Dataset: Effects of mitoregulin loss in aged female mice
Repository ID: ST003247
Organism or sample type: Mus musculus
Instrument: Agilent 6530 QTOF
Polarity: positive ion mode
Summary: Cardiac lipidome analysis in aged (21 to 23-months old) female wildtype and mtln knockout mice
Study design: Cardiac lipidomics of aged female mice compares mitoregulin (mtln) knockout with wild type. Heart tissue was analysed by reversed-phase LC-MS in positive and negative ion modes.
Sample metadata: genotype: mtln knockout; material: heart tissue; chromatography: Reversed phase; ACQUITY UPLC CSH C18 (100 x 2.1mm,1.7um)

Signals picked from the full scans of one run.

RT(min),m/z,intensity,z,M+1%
13.71,931.836,2.5e4,1,34
13.71,969.730,2.2e4,1,67
13.71,946.859,6.0e3,-,-
13.71,1030.874,3.9e3,1,81
13.71,388.256,1.9e3,-,-
13.72,865.725,1.3e4,1,60
13.72,979.791,7.5e3,-,-
13.72,906.783,4.6e3,-,-
13.72,1090.878,2.4e3,1,90
13.72,492.404,1.8e3,1,48
13.74,303.129,8.0e3,-,-
13.74,261.130,5.6e3,1,13
13.74,764.573,5.4e3,1,61
13.74,331.160,4.6e3,-,-
13.74,224.128,2.9e3,1,25
13.74,548.502,2.8e3,-,-
13.74,648.463,2.2e3,-,-
13.75,971.880,2.2e4,1,35
13.75,891.741,2.1e4,1,61
13.75,317.145,9.7e3,1,13
13.75,908.723,3.7e3,1,68
13.75,225.208,3.1e3,-,-
13.75,391.284,2.6e3,-,-
13.75,239.221,2.2e3,-,-
13.75,305.157,1.7e3,-,-
13.76,770.737,2.6e3,1,67
13.76,751.556,2.4e3,1,45
13.76,211.193,1.6e3,-,-
13.78,509.446,3.4e3,2,69
13.79,971.747,1.4e4,1,68
13.79,1017.880,5.8e3,-,-
13.79,917.767,5.0e3,-,-
13.79,478.389,2.8e3,-,-
13.79,240.151,1.8e3,-,-
13.79,1014.734,1.7e3,1,66
13.81,945.732,2.6e4,1,65
13.81,997.751,3.4e3,-,-
13.81,1024.868,1.7e3,-,-
13.84,836.760,4.4e3,-,-
13.84,857.827,4.3e3,-,-
